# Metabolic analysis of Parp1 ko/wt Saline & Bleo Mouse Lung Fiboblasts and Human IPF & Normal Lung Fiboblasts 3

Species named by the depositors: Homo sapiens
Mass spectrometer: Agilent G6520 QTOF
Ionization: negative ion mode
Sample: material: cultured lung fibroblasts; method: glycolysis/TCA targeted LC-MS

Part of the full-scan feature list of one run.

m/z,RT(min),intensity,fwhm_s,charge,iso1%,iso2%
361.006,14.37,1.1e3,5,-,-,-
868.054,14.37,9.8e2,8,-,-,-
171.139,14.37,8.1e2,12,-,-,-
669.082,14.39,1.3e3,9,-,-,-
983.999,14.39,1.2e3,27,-,-,-
336.057,14.39,9.7e2,13,-,-,-
882.059,14.39,8.9e2,11,-,-,-
594.001,14.40,1.6e3,12,-,-,-
265.983,14.40,9.4e2,4,-,-,-
634.150,14.40,7.5e2,13,-,-,-
705.079,14.42,2.3e3,12,-,-,-
656.129,14.42,1.2e3,10,-,-,-
285.995,14.42,1.0e3,26,-,-,-
572.021,14.42,1.0e3,10,-,-,-
904.059,14.42,8.8e2,9,-,-,-
536.045,14.44,3.3e3,13,1,20,-
492.081,14.44,2.9e3,13,1,24,-
727.061,14.44,2.0e3,12,-,-,-
184.000,14.44,8.6e2,6,-,-,-
959.523,14.44,7.7e2,11,-,-,-
506.095,14.45,1.7e3,12,-,-,-
281.249,14.45,1.4e3,8,-,-,-
205.008,14.45,1.0e3,15,-,-,-
1176.224,14.45,9.6e2,8,1,45,-
190.049,14.47,1.2e3,13,-,-,-
361.033,14.47,1.1e3,5,-,-,-
683.094,14.47,1.0e3,11,-,-,-
339.055,14.47,9.6e2,12,-,-,-
918.077,14.47,8.8e2,14,1,41,-
375.017,14.49,2.0e3,19,-,-,-
932.093,14.49,1.2e3,12,-,-,-
353.035,14.50,2.1e3,19,-,-,-
814.485,14.50,9.3e2,15,1,59,-
741.075,14.52,3.1e3,13,-,-,-
719.095,14.52,2.9e3,14,1,30,15
586.036,14.52,1.3e3,18,1,23,-
910.110,14.52,1.2e3,12,-,-,-
208.020,14.54,2.4e3,28,-,-,-
643.433,14.54,1.3e3,31,1,49,-
184.002,14.54,9.8e2,5,-,-,-
115.074,14.54,7.8e2,13,-,-,-
129.032,14.55,2.7e3,15,-,-,-
608.017,14.55,2.7e3,17,1,21,-
566.036,14.55,9.5e2,11,-,-,-
399.034,14.55,8.8e2,21,-,-,-
697.111,14.55,8.6e2,13,-,-,-
171.136,14.55,8.6e2,26,-,-,-
419.000,14.57,1.7e3,17,-,-,-
968.004,14.57,1.4e3,115,-,-,-
799.035,14.57,1.1e3,14,1,33,48
742.079,14.57,8.6e2,14,-,-,-
581.955,14.57,8.5e2,35,-,-,-
990.047,14.57,8.5e2,16,-,-,-
727.056,14.59,8.8e2,8,-,-,-
610.010,14.60,1.1e3,20,-,-,-
593.992,14.60,7.7e2,5,-,-,-
958.510,14.62,1.3e3,52,-,-,-
88.038,14.64,9.1e2,10,-,-,-
121.031,14.64,8.8e2,78,-,-,-
617.418,14.65,1.4e3,19,-,-,-
474.960,14.65,1.4e3,20,-,-,-
856.983,14.65,1.0e3,46,-,-,-
285.940,14.65,1.0e3,13,-,-,-
665.975,14.65,8.7e2,13,-,-,-
273.992,14.67,2.1e3,30,-,-,-
265.979,14.67,1.5e3,14,-,-,-
227.203,14.67,7.7e2,4,-,-,-
619.433,14.69,3.1e3,19,1,34,-
559.472,14.69,1.6e3,13,1,51,-
265.983,14.69,1.4e3,12,-,-,-
476.956,14.69,1.3e3,17,-,-,-
561.485,14.69,1.2e3,12,1,40,-
329.098,14.69,9.7e2,12,-,-,-
134.896,14.69,8.6e2,23,-,-,-
535.471,14.70,1.3e3,14,1,43,-
285.944,14.70,1.1e3,20,-,-,-
283.945,14.72,1.8e3,19,-,-,-
533.455,14.72,1.3e3,12,1,37,-
331.948,14.72,1.1e3,17,-,-,-
182.043,14.74,3.0e3,10,-,-,-
373.060,14.74,9.5e2,14,-,-,-
557.455,14.74,9.1e2,12,-,-,-
116.071,14.75,1.1e3,13,-,-,-
966.510,14.75,8.4e2,63,1,88,-
180.927,14.75,7.8e2,11,-,-,-
903.459,14.77,1.6e3,25,-,-,-
305.020,14.79,1.1e3,23,-,-,-
238.886,14.79,8.1e2,8,-,-,-
188.939,14.80,1.5e3,42,-,-,-
211.971,14.80,1.4e3,24,-,-,-
129.027,14.80,1.1e3,15,-,-,-
246.980,14.82,9.9e2,39,-,-,-
246.896,14.82,8.8e2,16,-,-,-
903.961,14.84,1.3e3,31,2,88,-
198.893,14.84,1.1e3,12,-,-,-
167.028,14.85,9.4e2,16,-,-,-
227.199,14.85,8.5e2,11,-,-,-
959.515,14.89,7.6e2,13,-,-,-
92.927,14.90,1.9e3,48,-,-,-
351.089,14.90,1.2e3,20,-,-,-
154.940,14.92,1.4e3,22,-,-,-
324.081,14.92,1.2e3,18,-,-,-
409.053,14.92,8.6e2,17,-,-,-
198.964,14.92,8.0e2,39,-,-,-
467.009,14.92,7.6e2,17,-,-,-
1063.022,14.94,7.6e2,91,-,-,-
244.057,14.95,1.4e3,4,-,-,-
281.248,14.97,1.5e3,42,-,-,-
96.969,14.99,2.4e3,19,-,-,-
278.046,14.99,9.0e2,26,-,-,-
78.959,15.00,2.3e3,19,-,-,-
208.985,15.00,1.5e3,18,-,-,-
244.061,15.00,1.5e3,9,-,-,-
204.980,15.00,8.3e2,14,-,-,-
118.967,15.02,1.1e3,42,-,-,-
116.969,15.04,3.4e3,52,-,-,-
130.087,15.04,8.2e2,41,-,-,-
122.983,15.05,2.4e3,24,-,-,-
180.940,15.05,1.1e3,29,-,-,-
281.246,15.05,1.1e3,20,-,-,-
157.122,15.07,1.4e3,98,-,-,-
178.974,15.07,1.3e3,16,-,-,-
250.036,15.09,8.2e2,9,-,-,-
152.938,15.10,1.6e3,48,-,-,-
911.458,15.10,1.3e3,26,2,104,-
154.937,15.12,1.6e3,12,-,-,-
912.459,15.12,1.0e3,31,-,-,-
223.021,15.14,1.0e3,16,-,-,-
806.228,15.14,9.7e2,9,-,-,-
958.505,15.20,7.6e2,47,-,-,-
284.267,15.22,1.2e3,70,-,-,-
978.981,15.22,8.6e2,10,-,-,-
984.005,15.24,1.5e3,34,-,-,-
115.076,15.24,1.1e3,25,-,-,-
919.450,15.25,8.5e2,17,2,82,-
959.987,15.27,1.9e3,120,-,-,-
261.059,15.27,9.4e2,33,-,-,-
581.958,15.27,8.4e2,26,-,-,-
227.201,15.30,8.1e2,30,-,-,-
1080.008,15.32,7.9e2,142,-,-,-
94.924,15.34,1.3e3,42,-,-,-
198.892,15.34,1.2e3,18,-,-,-
967.994,15.34,1.1e3,12,-,-,-
143.106,15.34,9.0e2,33,-,-,-
226.995,15.35,2.8e3,17,-,-,-
204.912,15.37,8.3e2,13,-,-,-
253.216,15.37,8.1e2,32,-,-,-
121.031,15.37,8.1e2,15,-,-,-
154.943,15.39,1.6e3,20,-,-,-
134.971,15.39,7.6e2,30,-,-,-
156.987,15.40,1.2e3,10,-,-,-
151.030,15.45,7.7e2,11,-,-,-
223.020,15.49,9.0e2,13,-,-,-
181.008,15.49,8.5e2,77,-,-,-
237.989,15.52,1.1e3,19,-,-,-
277.913,15.52,8.5e2,24,-,-,-
467.033,15.54,1.5e3,17,-,-,-
630.033,15.54,8.2e2,13,-,-,-
608.049,15.55,1.7e3,13,1,31,-
243.996,15.55,1.2e3,12,-,-,-
177.967,15.55,9.9e2,7,-,-,-
309.048,15.55,8.1e2,18,-,-,-
203.067,15.57,2.7e3,12,-,-,-
523.969,15.57,1.2e3,13,-,-,-
215.941,15.57,1.1e3,25,-,-,-
239.971,15.57,8.8e2,19,-,-,-
420.923,15.57,7.9e2,18,-,-,-
299.003,15.57,7.6e2,12,-,-,-
323.076,15.59,2.0e3,16,-,-,-
255.074,15.59,1.7e3,11,-,-,-
185.056,15.59,1.3e3,12,-,-,-
225.050,15.59,1.2e3,12,-,-,-
257.931,15.59,1.0e3,13,-,-,-
418.934,15.59,1.0e3,17,-,-,-
624.022,15.59,9.3e2,10,-,-,-
607.026,15.60,1.7e3,11,-,-,-
644.986,15.60,1.5e3,10,-,-,-
362.966,15.60,1.5e3,16,-,-,-
629.012,15.60,1.3e3,11,-,-,-
409.097,15.60,9.4e2,19,-,-,-
253.050,15.60,8.4e2,8,-,-,-
770.031,15.60,8.0e2,6,-,-,-
259.970,15.60,7.4e2,6,-,-,-
274.103,15.62,3.5e3,14,-,-,-
481.986,15.62,2.3e3,14,-,-,-
460.005,15.62,2.1e3,11,-,-,-
241.958,15.62,1.5e3,10,-,-,-
623.006,15.62,1.4e3,9,-,-,-
321.089,15.62,8.8e2,9,-,-,-
436.899,15.62,7.6e2,19,-,-,-
360.969,15.64,2.9e3,17,-,-,-
289.118,15.64,1.8e3,14,-,-,-
241.960,15.64,1.4e3,20,-,-,-
177.971,15.64,9.1e2,19,-,-,-
227.198,15.64,8.4e2,6,-,-,-
807.988,15.65,1.9e3,26,-,-,-
260.089,15.65,1.1e3,18,-,-,-
421.065,15.65,8.4e2,7,-,-,-
241.059,15.67,3.6e3,14,-,-,-
376.944,15.67,1.9e3,17,-,-,-
